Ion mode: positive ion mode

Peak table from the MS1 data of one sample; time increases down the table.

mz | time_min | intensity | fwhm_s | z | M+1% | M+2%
904.686 | 17.37 | 1.5e2 | 5 | 1 | 58 | -
485.379 | 17.37 | 1.5e2 | 7 | - | - | -
647.609 | 17.37 | 1.4e2 | 14 | - | - | -
568.463 | 17.37 | 1.3e2 | 7 | - | - | -
488.403 | 17.37 | 1.2e2 | 5 | - | - | -
688.523 | 17.37 | 1.1e2 | 4 | - | - | -
447.366 | 17.37 | 1.0e2 | 5 | - | - | -
569.580 | 17.37 | 8.9e1 | 4 | - | - | -
724.636 | 17.37 | 7.3e1 | 6 | - | - | -
612.160 | 17.37 | 6.1e1 | 3 | - | - | -
499.499 | 17.37 | 5.6e1 | 5 | - | - | -
664.661 | 17.38 | 1.7e2 | 10 | - | - | -
668.594 | 17.38 | 1.5e2 | 8 | - | - | -
688.536 | 17.38 | 1.1e2 | 9 | - | - | -
918.706 | 17.38 | 7.8e1 | 6 | - | - | -
763.517 | 17.38 | 6.8e1 | 4 | - | - | -
531.443 | 17.39 | 1.7e2 | 2 | - | - | -
692.677 | 17.39 | 1.2e2 | 4 | - | - | -
597.498 | 17.39 | 1.1e2 | 4 | - | - | -
865.614 | 17.39 | 1.1e2 | 3 | - | - | -
366.318 | 17.39 | 1.1e2 | 17 | - | - | -
611.504 | 17.39 | 8.8e1 | 13 | - | - | -
740.647 | 17.39 | 8.7e1 | 6 | - | - | -
383.334 | 17.39 | 7.6e1 | 33 | - | - | -
881.593 | 17.39 | 6.4e1 | 3 | - | - | -
830.641 | 17.39 | 5.9e1 | 5 | - | - | -
702.535 | 17.39 | 1.5e2 | 26 | - | - | -
623.617 | 17.39 | 1.2e2 | 4 | - | - | -
610.505 | 17.39 | 1.1e2 | 10 | - | - | -
395.336 | 17.39 | 1.1e2 | 10 | - | - | -
821.590 | 17.39 | 1.0e2 | 4 | - | - | -
447.361 | 17.39 | 1.0e2 | 6 | - | - | -
568.457 | 17.39 | 9.7e1 | 8 | - | - | -
716.679 | 17.39 | 9.6e1 | 5 | - | - | -
499.402 | 17.39 | 9.5e1 | 6 | - | - | -
541.438 | 17.39 | 9.5e1 | 21 | - | - | -
679.675 | 17.39 | 8.1e1 | 10 | - | - | -
732.569 | 17.39 | 7.5e1 | 5 | - | - | -
720.705 | 17.39 | 6.7e1 | 4 | - | - | -
514.522 | 17.39 | 6.7e1 | 5 | - | - | -
458.362 | 17.39 | 6.1e1 | 10 | - | - | -
862.672 | 17.39 | 4.9e1 | 4 | - | - | -
495.452 | 17.40 | 1.6e2 | 12 | - | - | -
503.419 | 17.40 | 1.4e2 | 7 | - | - | -
756.639 | 17.40 | 9.3e1 | 5 | - | - | -
651.634 | 17.40 | 9.2e1 | 4 | - | - | -
786.632 | 17.40 | 8.3e1 | 6 | - | - | -
489.322 | 17.40 | 5.6e1 | 5 | - | - | -
907.710 | 17.40 | 3.8e1 | 3 | - | - | -
543.446 | 17.41 | 1.4e2 | 6 | - | - | -
780.555 | 17.41 | 1.3e2 | 3 | - | - | -
474.391 | 17.41 | 1.2e2 | 11 | - | - | -
821.579 | 17.41 | 9.8e1 | 4 | - | - | -
527.529 | 17.41 | 7.9e1 | 7 | - | - | -
431.325 | 17.41 | 7.3e1 | 7 | - | - | -
787.456 | 17.41 | 6.7e1 | 3 | - | - | -
791.592 | 17.41 | 6.1e1 | 4 | - | - | -
758.585 | 17.41 | 5.2e1 | 3 | - | - | -
603.545 | 17.42 | 1.7e2 | 14 | - | - | -
609.593 | 17.42 | 1.7e2 | 3 | - | - | -
419.329 | 17.42 | 1.6e2 | 24 | - | - | -
639.522 | 17.42 | 1.1e2 | 11 | - | - | -
443.335 | 17.42 | 1.1e2 | 7 | - | - | -
393.314 | 17.42 | 1.0e2 | 11 | - | - | -
408.353 | 17.42 | 9.5e1 | 3 | - | - | -
217.106 | 17.42 | 7.3e1 | 9 | - | - | -
513.513 | 17.42 | 6.3e1 | 7 | - | - | -
427.389 | 17.42 | 6.2e1 | 4 | - | - | -
291.254 | 17.42 | 4.9e1 | 10 | - | - | -
714.618 | 17.43 | 1.6e2 | 7 | - | - | -
777.554 | 17.43 | 1.2e2 | 5 | - | - | -
446.360 | 17.43 | 8.9e1 | 10 | - | - | -
832.232 | 17.43 | 8.4e1 | 15 | 1 | 77 | -
832.640 | 17.43 | 5.4e1 | 3 | - | - | -
384.345 | 17.43 | 5.1e1 | 6 | - | - | -
621.597 | 17.44 | 1.7e2 | 18 | - | - | -
690.664 | 17.44 | 1.4e2 | 7 | - | - | -
627.547 | 17.44 | 1.2e2 | 4 | - | - | -
673.620 | 17.44 | 8.6e1 | 4 | - | - | -
483.416 | 17.45 | 1.6e2 | 3 | - | - | -
649.625 | 17.45 | 1.4e2 | 27 | - | - | -
663.642 | 17.45 | 1.3e2 | 17 | - | - | -
426.401 | 17.45 | 9.6e1 | 33 | - | - | -
750.501 | 17.45 | 6.7e1 | 4 | - | - | -
556.576 | 17.45 | 6.6e1 | 10 | - | - | -
694.707 | 17.45 | 6.5e1 | 8 | - | - | -
442.429 | 17.45 | 6.4e1 | 5 | - | - | -
667.682 | 17.45 | 4.5e1 | 7 | - | - | -
788.464 | 17.45 | 1.6e2 | 3 | - | - | -
749.457 | 17.45 | 1.4e2 | 3 | - | - | -
702.522 | 17.45 | 1.4e2 | 4 | - | - | -
437.379 | 17.45 | 1.1e2 | 11 | - | - | -
659.611 | 17.45 | 1.0e2 | 18 | - | - | -
772.460 | 17.45 | 9.9e1 | 3 | - | - | -
582.467 | 17.45 | 9.2e1 | 5 | - | - | -
434.365 | 17.45 | 8.7e1 | 4 | - | - | -
716.689 | 17.45 | 8.2e1 | 15 | - | - | -
740.490 | 17.45 | 8.0e1 | 6 | - | - | -
744.565 | 17.45 | 7.3e1 | 12 | - | - | -
398.364 | 17.45 | 7.2e1 | 5 | - | - | -
864.584 | 17.45 | 7.1e1 | 2 | - | - | -
815.487 | 17.45 | 6.9e1 | 2 | - | - | -
877.618 | 17.45 | 6.4e1 | 3 | - | - | -
644.477 | 17.45 | 6.4e1 | 4 | - | - | -
731.434 | 17.46 | 1.7e2 | 3 | - | - | -
686.444 | 17.46 | 1.5e2 | 2 | - | - | -
633.594 | 17.46 | 1.5e2 | 7 | - | - | -
335.275 | 17.46 | 1.2e2 | 7 | - | - | -
661.625 | 17.46 | 1.1e2 | 22 | - | - | -
434.372 | 17.46 | 8.4e1 | 5 | - | - | -
411.353 | 17.46 | 7.6e1 | 3 | - | - | -
787.435 | 17.46 | 6.4e1 | 2 | - | - | -
745.589 | 17.46 | 6.2e1 | 6 | - | - | -
707.691 | 17.46 | 5.3e1 | 5 | - | - | -
732.711 | 17.46 | 5.2e1 | 9 | - | - | -
617.566 | 17.47 | 1.3e2 | 4 | - | - | -
568.471 | 17.47 | 1.0e2 | 4 | - | - | -
635.614 | 17.48 | 1.5e2 | 5 | - | - | -
469.424 | 17.48 | 1.1e2 | 4 | - | - | -
733.538 | 17.48 | 1.1e2 | 7 | - | - | -
689.521 | 17.48 | 9.7e1 | 10 | - | - | -
541.547 | 17.48 | 9.1e1 | 10 | - | - | -
661.471 | 17.48 | 7.0e1 | 4 | - | - | -
755.641 | 17.48 | 6.6e1 | 5 | - | - | -
354.293 | 17.48 | 6.4e1 | 6 | - | - | -
336.283 | 17.48 | 5.7e1 | 7 | - | - | -
761.567 | 17.48 | 5.5e1 | 7 | - | - | -
430.330 | 17.48 | 5.0e1 | 9 | - | - | -
641.549 | 17.49 | 1.7e2 | 19 | - | - | -
643.559 | 17.49 | 1.3e2 | 7 | - | - | -
611.605 | 17.49 | 1.3e2 | 4 | - | - | -
502.430 | 17.49 | 1.3e2 | 8 | - | - | -
666.672 | 17.49 | 1.1e2 | 3 | - | - | -
645.492 | 17.49 | 9.9e1 | 4 | - | - | -
417.317 | 17.49 | 9.4e1 | 13 | - | - | -
724.641 | 17.49 | 9.1e1 | 4 | - | - | -
718.698 | 17.49 | 9.1e1 | 10 | - | - | -
764.639 | 17.49 | 6.4e1 | 4 | - | - | -
658.502 | 17.50 | 1.5e2 | 6 | 1 | 57 | -
610.517 | 17.50 | 1.2e2 | 4 | - | - | -
474.390 | 17.50 | 1.0e2 | 3 | - | - | -
697.580 | 17.50 | 8.8e1 | 5 | - | - | -
584.594 | 17.50 | 8.1e1 | 6 | - | - | -
625.634 | 17.50 | 7.7e1 | 5 | - | - | -
570.586 | 17.50 | 7.7e1 | 11 | - | - | -
435.362 | 17.50 | 7.6e1 | 5 | - | - | -
472.383 | 17.50 | 6.3e1 | 8 | - | - | -
528.539 | 17.50 | 6.1e1 | 3 | - | - | -
717.547 | 17.50 | 5.9e1 | 7 | - | - | -
631.581 | 17.50 | 1.2e2 | 10 | - | - | -
555.450 | 17.50 | 1.1e2 | 13 | - | - | -
655.569 | 17.50 | 1.1e2 | 8 | - | - | -
740.637 | 17.50 | 9.6e1 | 5 | - | - | -
713.623 | 17.50 | 8.1e1 | 6 | - | - | -
217.105 | 17.50 | 6.5e1 | 8 | - | - | -
599.510 | 17.51 | 1.5e2 | 25 | - | - | -
623.617 | 17.51 | 1.3e2 | 2 | - | - | -
436.387 | 17.51 | 1.2e2 | 16 | - | - | -
754.630 | 17.51 | 1.1e2 | 7 | - | - | -
702.667 | 17.51 | 1.0e2 | 9 | - | - | -
393.318 | 17.51 | 8.8e1 | 8 | - | - | -
768.668 | 17.51 | 7.5e1 | 4 | - | - | -
660.478 | 17.51 | 5.7e1 | 6 | - | - | -
542.562 | 17.51 | 5.2e1 | 3 | - | - | -
384.350 | 17.51 | 4.2e1 | 7 | - | - | -
561.497 | 17.52 | 1.7e2 | 9 | - | - | -
407.333 | 17.52 | 1.3e2 | 37 | - | - | -
408.354 | 17.52 | 1.1e2 | 12 | - | - | -
273.166 | 17.52 | 1.0e2 | 6 | - | - | -
486.388 | 17.52 | 8.8e1 | 4 | - | - | -
542.552 | 17.52 | 8.3e1 | 14 | - | - | -
623.506 | 17.52 | 6.9e1 | 5 | - | - | -
904.711 | 17.52 | 5.0e1 | 3 | - | - | -
502.425 | 17.53 | 1.4e2 | 18 | - | - | -
692.688 | 17.53 | 1.3e2 | 8 | - | - | -
397.342 | 17.53 | 1.2e2 | 18 | - | - | -
443.328 | 17.53 | 1.1e2 | 4 | - | - | -
366.321 | 17.53 | 1.1e2 | 5 | - | - | -
488.412 | 17.53 | 1.1e2 | 12 | - | - | -
420.349 | 17.53 | 1.0e2 | 16 | - | - | -
704.533 | 17.53 | 7.2e1 | 5 | - | - | -
471.362 | 17.53 | 6.8e1 | 8 | - | - | -
756.604 | 17.53 | 6.5e1 | 4 | - | - | -
403.300 | 17.53 | 5.4e1 | 10 | - | - | -
382.342 | 17.53 | 5.3e1 | 8 | - | - | -
717.689 | 17.53 | 4.5e1 | 4 | - | - | -
322.294 | 17.53 | 4.3e1 | 4 | - | - | -
584.492 | 17.54 | 1.7e2 | 12 | - | - | -
527.428 | 17.54 | 1.4e2 | 15 | - | - | -
514.426 | 17.54 | 1.4e2 | 15 | - | - | -
701.592 | 17.54 | 1.2e2 | 5 | - | - | -
686.642 | 17.54 | 1.2e2 | 4 | - | - | -
568.463 | 17.54 | 1.0e2 | 7 | - | - | -
679.678 | 17.54 | 6.4e1 | 5 | - | - | -
352.303 | 17.54 | 6.0e1 | 4 | - | - | -
934.706 | 17.54 | 4.2e1 | 3 | - | - | -
477.408 | 17.55 | 1.4e2 | 7 | - | - | -
467.423 | 17.55 | 1.3e2 | 15 | - | - | -
503.425 | 17.55 | 1.3e2 | 4 | - | - | -
512.414 | 17.55 | 1.2e2 | 6 | - | - | -
726.635 | 17.55 | 1.1e2 | 5 | - | - | -
425.374 | 17.55 | 1.1e2 | 26 | - | - | -
541.436 | 17.55 | 1.0e2 | 4 | - | - | -
448.388 | 17.55 | 1.0e2 | 5 | - | - | -
431.333 | 17.55 | 9.3e1 | 14 | - | - | -
722.593 | 17.55 | 8.4e1 | 3 | - | - | -
832.232 | 17.55 | 5.9e1 | 3 | - | - | -
470.374 | 17.55 | 5.6e1 | 11 | - | - | -
182.193 | 17.55 | 4.3e1 | 5 | - | - | -
609.601 | 17.56 | 1.7e2 | 11 | - | - | -
635.603 | 17.56 | 1.7e2 | 5 | - | - | -
505.436 | 17.56 | 1.5e2 | 9 | - | - | -
657.572 | 17.56 | 1.4e2 | 5 | - | - | -
515.424 | 17.56 | 1.1e2 | 5 | - | - | -
434.371 | 17.56 | 8.7e1 | 5 | - | - | -
689.657 | 17.56 | 7.3e1 | 10 | - | - | -
398.370 | 17.56 | 7.0e1 | 7 | - | - | -
619.442 | 17.56 | 6.2e1 | 7 | - | - | -
633.593 | 17.56 | 1.5e2 | 7 | - | - | -
517.439 | 17.56 | 1.5e2 | 4 | - | - | -
649.628 | 17.56 | 1.2e2 | 6 | - | - | -
486.396 | 17.56 | 1.0e2 | 16 | - | - | -
412.382 | 17.56 | 7.8e1 | 9 | - | - | -
398.364 | 17.56 | 6.2e1 | 9 | - | - | -
693.698 | 17.56 | 4.4e1 | 5 | - | - | -
707.708 | 17.56 | 4.0e1 | 6 | - | - | -
495.451 | 17.57 | 1.3e2 | 5 | - | - | -
497.475 | 17.57 | 1.2e2 | 21 | - | - | -
447.357 | 17.57 | 1.1e2 | 5 | - | - | -
677.662 | 17.57 | 9.9e1 | 5 | - | - | -
625.636 | 17.57 | 9.7e1 | 15 | - | - | -
611.524 | 17.57 | 9.5e1 | 6 | - | - | -
379.302 | 17.57 | 9.0e1 | 10 | - | - | -
432.347 | 17.57 | 6.5e1 | 20 | - | - | -
392.307 | 17.57 | 5.9e1 | 4 | - | - | -
787.622 | 17.57 | 4.7e1 | 8 | - | - | -
581.565 | 17.58 | 1.6e2 | 17 | - | - | -
612.534 | 17.58 | 1.6e2 | 7 | - | - | -
712.625 | 17.58 | 1.3e2 | 11 | - | - | -
335.279 | 17.58 | 1.1e2 | 17 | - | - | -
675.648 | 17.58 | 9.2e1 | 4 | - | - | -
773.620 | 17.58 | 6.5e1 | 4 | - | - | -
610.176 | 17.58 | 6.1e1 | 5 | - | - | -
525.406 | 17.58 | 6.0e1 | 4 | - | - | -
705.693 | 17.58 | 5.2e1 | 5 | - | - | -
509.474 | 17.59 | 1.7e2 | 7 | - | - | -
603.552 | 17.59 | 1.5e2 | 3 | - | - | -
482.823 | 17.59 | 6.7e1 | 16 | - | - | -
513.517 | 17.59 | 6.6e1 | 4 | - | - | -
500.513 | 17.59 | 4.5e1 | 6 | - | - | -
539.516 | 17.60 | 1.5e2 | 3 | - | - | -
503.417 | 17.60 | 1.5e2 | 5 | - | - | -
658.511 | 17.60 | 1.3e2 | 4 | - | - | -
677.653 | 17.60 | 9.4e1 | 5 | - | - | -
555.562 | 17.60 | 8.6e1 | 9 | - | - | -
471.371 | 17.60 | 8.4e1 | 7 | - | - | -
665.664 | 17.60 | 8.2e1 | 10 | - | - | -
102.092 | 17.60 | 8.2e1 | 19 | - | - | -
435.369 | 17.60 | 7.3e1 | 5 | - | - | -
427.400 | 17.60 | 4.8e1 | 3 | - | - | -
273.168 | 17.61 | 1.3e2 | 17 | - | - | -
703.539 | 17.61 | 9.6e1 | 8 | - | - | -
696.627 | 17.61 | 9.6e1 | 5 | - | - | -
469.440 | 17.61 | 8.7e1 | 3 | - | - | -
229.143 | 17.61 | 4.5e1 | 3 | - | - | -
777.223 | 17.61 | 1.6e2 | 3 | 1 | 79 | -
638.538 | 17.61 | 9.7e1 | 5 | - | - | -
663.470 | 17.61 | 9.3e1 | 11 | - | - | -
717.557 | 17.61 | 8.3e1 | 6 | - | - | -
371.278 | 17.61 | 8.3e1 | 4 | - | - | -
759.602 | 17.61 | 5.1e1 | 4 | - | - | -
415.301 | 17.62 | 1.1e2 | 17 | - | - | -
533.362 | 17.62 | 1.0e2 | 11 | - | - | -
790.240 | 17.62 | 8.4e1 | 3 | - | - | -
781.176 | 17.62 | 7.9e1 | 3 | - | - | -
617.455 | 17.62 | 7.3e1 | 6 | - | - | -
542.565 | 17.62 | 5.9e1 | 4 | - | - | -
791.232 | 17.62 | 5.5e1 | 5 | - | - | -
658.605 | 17.63 | 1.7e2 | 5 | - | - | -
617.571 | 17.63 | 1.1e2 | 4 | - | - | -
313.237 | 17.63 | 9.7e1 | 10 | - | - | -
737.570 | 17.63 | 8.9e1 | 5 | - | - | -
711.602 | 17.63 | 7.0e1 | 6 | - | - | -
652.543 | 17.63 | 6.4e1 | 3 | - | - | -
777.564 | 17.63 | 5.9e1 | 5 | - | - | -
760.573 | 17.63 | 5.6e1 | 5 | - | - | -
215.125 | 17.63 | 5.5e1 | 5 | - | - | -
678.655 | 17.64 | 1.4e2 | 7 | - | - | -
459.343 | 17.64 | 1.3e2 | 4 | - | - | -
460.373 | 17.64 | 9.7e1 | 8 | - | - | -
569.445 | 17.64 | 9.6e1 | 5 | - | - | -
441.340 | 17.64 | 8.2e1 | 3 | - | - | -
541.539 | 17.64 | 8.1e1 | 4 | - | - | -
539.419 | 17.64 | 6.1e1 | 9 | - | - | -
676.515 | 17.64 | 5.0e1 | 6 | - | - | -
384.346 | 17.64 | 4.2e1 | 4 | - | - | -
627.532 | 17.65 | 1.2e2 | 12 | - | - | -
706.695 | 17.65 | 8.8e1 | 6 | - | - | -
444.343 | 17.65 | 6.7e1 | 4 | - | - | -
511.384 | 17.65 | 5.8e1 | 5 | - | - | -
654.580 | 17.66 | 1.7e2 | 4 | - | - | -
405.314 | 17.66 | 9.0e1 | 8 | - | - | -
393.311 | 17.66 | 7.5e1 | 9 | - | - | -
745.578 | 17.66 | 6.4e1 | 14 | - | - | -
403.303 | 17.66 | 4.6e1 | 5 | - | - | -
583.475 | 17.67 | 1.1e2 | 11 | - | - | -
429.315 | 17.67 | 1.1e2 | 21 | - | - | -
541.443 | 17.67 | 1.1e2 | 7 | - | - | -
448.383 | 17.67 | 1.0e2 | 6 | - | - | -
495.458 | 17.67 | 1.7e2 | 20 | - | - | -
439.393 | 17.67 | 1.3e2 | 11 | - | - | -
669.569 | 17.67 | 9.9e1 | 4 | - | - | -
692.683 | 17.67 | 9.7e1 | 6 | - | - | -
598.623 | 17.67 | 5.7e1 | 4 | - | - | -
392.309 | 17.67 | 5.2e1 | 4 | - | - | -
539.524 | 17.68 | 1.7e2 | 33 | - | - | -
585.489 | 17.68 | 1.6e2 | 18 | - | - | -
488.405 | 17.68 | 1.3e2 | 10 | - | - | -
499.396 | 17.68 | 1.3e2 | 14 | - | - | -
633.602 | 17.68 | 1.2e2 | 6 | - | - | -
702.672 | 17.68 | 1.2e2 | 12 | - | - | -
732.577 | 17.68 | 1.2e2 | 8 | - | - | -
625.522 | 17.68 | 1.0e2 | 6 | - | - | -
435.359 | 17.68 | 9.9e1 | 5 | - | - | -
695.575 | 17.68 | 8.8e1 | 5 | - | - | -
368.311 | 17.68 | 7.5e1 | 8 | - | - | -
732.701 | 17.68 | 7.0e1 | 3 | - | - | -
782.664 | 17.68 | 6.4e1 | 5 | - | - | -
382.332 | 17.68 | 5.6e1 | 9 | - | - | -
584.494 | 17.69 | 1.7e2 | 6 | - | - | -
481.439 | 17.69 | 1.6e2 | 39 | - | - | -
672.624 | 17.69 | 1.5e2 | 24 | - | - | -
516.442 | 17.69 | 1.5e2 | 13 | - | - | -
595.480 | 17.69 | 1.2e2 | 8 | - | - | -
469.432 | 17.69 | 1.1e2 | 5 | - | - | -
718.697 | 17.69 | 9.7e1 | 5 | - | - | -
716.539 | 17.69 | 6.8e1 | 6 | - | - | -
584.605 | 17.69 | 6.5e1 | 4 | - | - | -
750.647 | 17.69 | 6.3e1 | 5 | - | - | -
788.591 | 17.69 | 5.4e1 | 6 | - | - | -
528.546 | 17.69 | 5.4e1 | 6 | - | - | -
658.614 | 17.70 | 1.6e2 | 12 | - | - | -
517.434 | 17.70 | 1.6e2 | 8 | - | - | -
613.520 | 17.70 | 1.5e2 | 10 | - | - | -
657.554 | 17.70 | 1.5e2 | 3 | - | - | -
692.671 | 17.70 | 1.3e2 | 8 | - | - | -
540.443 | 17.70 | 1.1e2 | 10 | - | - | -
683.591 | 17.70 | 9.8e1 | 6 | - | - | -
391.286 | 17.70 | 7.8e1 | 6 | - | - | -
381.318 | 17.70 | 6.3e1 | 4 | - | - | -
723.604 | 17.70 | 6.2e1 | 3 | - | - | -
738.670 | 17.70 | 6.0e1 | 4 | - | - | -
463.393 | 17.71 | 1.7e2 | 57 | - | - | -
511.485 | 17.71 | 1.5e2 | 9 | - | - | -
512.411 | 17.71 | 1.5e2 | 8 | - | - | -
525.510 | 17.71 | 1.5e2 | 5 | - | - | -
476.411 | 17.71 | 1.5e2 | 11 | - | - | -
434.365 | 17.71 | 8.4e1 | 8 | - | - | -
645.502 | 17.71 | 8.2e1 | 5 | - | - | -
730.695 | 17.71 | 6.9e1 | 9 | - | - | -
514.524 | 17.71 | 6.7e1 | 12 | - | - | -
229.144 | 17.71 | 4.9e1 | 4 | - | - | -
525.502 | 17.72 | 1.6e2 | 26 | - | - | -
617.565 | 17.72 | 1.6e2 | 8 | - | - | -
623.614 | 17.72 | 1.5e2 | 16 | - | - | -
702.532 | 17.72 | 1.3e2 | 9 | - | - | -
671.575 | 17.72 | 1.3e2 | 9 | - | - | -
682.613 | 17.72 | 1.2e2 | 9 | - | - | -
596.493 | 17.72 | 1.2e2 | 3 | - | - | -
217.107 | 17.72 | 1.1e2 | 14 | - | - | -
395.335 | 17.72 | 1.1e2 | 15 | - | - | -
715.572 | 17.72 | 7.8e1 | 3 | - | - | -
660.492 | 17.72 | 7.6e1 | 6 | - | - | -
728.685 | 17.72 | 6.7e1 | 7 | - | - | -
718.543 | 17.72 | 5.4e1 | 5 | - | - | -
526.421 | 17.72 | 1.6e2 | 12 | - | - | -
436.381 | 17.72 | 1.3e2 | 9 | - | - | -
638.546 | 17.72 | 1.2e2 | 7 | - | - | -
663.648 | 17.72 | 1.1e2 | 5 | - | - | -
514.422 | 17.72 | 1.0e2 | 4 | - | - | -
611.621 | 17.72 | 1.0e2 | 6 | - | - | -
705.512 | 17.72 | 8.0e1 | 4 | - | - | -
412.382 | 17.72 | 7.9e1 | 3 | - | - | -
637.516 | 17.72 | 7.3e1 | 4 | - | - | -
457.348 | 17.72 | 7.1e1 | 4 | - | - | -
458.367 | 17.72 | 6.9e1 | 5 | - | - | -
717.686 | 17.72 | 6.1e1 | 4 | - | - | -
427.398 | 17.72 | 5.5e1 | 5 | - | - | -
490.428 | 17.73 | 1.7e2 | 29 | - | - | -
547.485 | 17.73 | 1.7e2 | 4 | - | - | -
585.483 | 17.73 | 1.7e2 | 11 | - | - | -
619.579 | 17.73 | 1.5e2 | 6 | - | - | -
451.395 | 17.73 | 1.5e2 | 16 | - | - | -
712.614 | 17.73 | 1.5e2 | 9 | - | - | -
641.548 | 17.73 | 1.4e2 | 3 | - | - | -
443.333 | 17.73 | 1.3e2 | 15 | - | - | -
435.363 | 17.73 | 1.2e2 | 9 | - | - | -
655.567 | 17.73 | 1.1e2 | 3 | - | - | -
470.458 | 17.73 | 1.1e2 | 12 | - | - | -
669.583 | 17.73 | 1.1e2 | 6 | - | - | -
